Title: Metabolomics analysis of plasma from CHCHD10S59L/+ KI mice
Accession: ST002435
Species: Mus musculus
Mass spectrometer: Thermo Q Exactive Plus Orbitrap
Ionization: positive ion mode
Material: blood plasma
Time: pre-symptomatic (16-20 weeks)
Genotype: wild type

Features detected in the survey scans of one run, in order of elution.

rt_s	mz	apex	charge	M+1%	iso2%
91	384.250	3.0e5	-	-	-
91	232.155	2.7e5	-	-	-
91	168.102	1.2e6	-	-	-
91	76.040	6.5e5	-	-	-
91	384.306	3.1e5	-	-	-
91	177.091	2.9e5	-	-	-
91	338.216	2.6e5	-	-	-
91	263.221	2.6e5	-	-	-
91	325.095	5.3e5	-	-	-
91	776.070	2.7e5	-	-	-
91	230.151	2.7e5	-	-	-
91	113.035	3.3e5	-	-	-
91	239.149	3.2e5	-	-	-
91	608.449	2.6e5	-	-	-
92	194.081	1.0e6	-	-	-
92	365.243	5.6e5	-	-	-
92	717.526	4.3e5	2	107	-
92	746.546	4.2e5	2	72	-
92	347.125	3.5e5	-	-	-
92	556.443	3.4e5	-	-	-
92	356.264	3.2e5	-	-	-
92	637.470	2.7e5	-	-	-
92	151.112	2.8e5	-	-	-
92	546.311	2.8e5	-	-	-
92	383.303	1.3e6	-	-	-
92	120.081	8.9e5	-	-	-
92	196.061	8.5e5	-	-	-
92	532.331	6.9e5	1	51	31
92	659.484	5.3e5	2	88	-
92	688.505	5.3e5	-	-	-
92	102.092	4.9e5	-	-	-
92	630.463	4.1e5	2	67	-
92	245.060	3.7e5	-	-	-
92	374.209	2.9e5	-	-	-
92	209.075	1.2e6	-	-	-
92	319.200	9.7e5	-	-	-
92	349.177	6.2e5	-	-	-
92	325.406	4.7e5	-	-	-
92	557.414	3.5e5	-	-	-
92	595.773	3.0e5	-	-	-
92	157.102	2.7e5	-	-	-
92	289.032	2.5e5	-	-	-
92	224.012	2.5e5	-	-	-
93	106.087	1.9e6	-	-	-
93	151.116	9.1e5	-	-	-
93	347.195	6.5e5	-	-	-
93	205.042	5.1e5	-	-	-
93	224.066	4.3e5	-	-	-
93	137.060	3.3e5	-	-	-
93	146.981	2.5e5	-	-	-
93	222.069	1.3e6	-	-	-
93	194.118	7.8e5	-	-	-
93	184.986	7.6e5	-	-	-
93	131.090	5.6e5	-	-	-
93	500.347	2.8e5	-	-	-
93	260.202	2.7e5	-	-	-
93	287.165	2.4e5	-	-	-
93	132.066	4.7e5	-	-	-
93	95.086	1.5e6	-	-	-
93	342.276	7.1e5	-	-	-
93	385.271	4.6e5	-	-	-
93	409.190	3.8e5	-	-	-
93	241.159	3.7e5	-	-	-
93	141.984	3.6e5	-	-	-
94	83.086	1.1e6	-	-	-
94	172.097	7.7e5	-	-	-
94	351.227	7.6e5	-	-	-
94	158.154	5.8e5	-	-	-
94	278.212	5.2e5	-	-	-
94	797.581	4.3e5	2	65	-
94	739.539	4.3e5	2	63	-
94	711.020	3.7e5	-	-	-
94	154.087	3.4e5	-	-	-
94	285.218	3.4e5	-	-	-
94	681.497	2.6e5	-	-	-
94	127.051	7.6e5	-	-	-
94	251.103	6.6e5	-	-	-
94	769.063	4.4e5	-	-	-
94	296.187	3.3e5	-	-	-
94	601.441	3.0e5	-	-	-
94	165.983	2.7e5	-	-	-
94	160.097	1.4e6	-	-	-
94	280.192	5.7e5	-	-	-
94	377.206	3.8e5	-	-	-
94	296.206	3.3e5	-	-	-
94	123.092	2.4e5	-	-	-
95	301.213	1.8e6	-	-	-
95	97.040	1.0e6	-	-	-
95	308.187	4.7e5	-	-	-
95	490.819	4.1e5	-	-	-
95	115.095	3.7e5	-	-	-
95	245.154	3.3e5	-	-	-
95	710.518	3.3e5	-	-	-
95	293.195	2.9e5	-	-	-
95	300.237	2.8e5	-	-	-
95	383.266	2.8e5	-	-	-
95	281.196	2.7e5	-	-	-
95	376.198	2.6e5	-	-	-
95	460.355	2.6e5	-	-	-
95	365.172	2.5e5	-	-	-
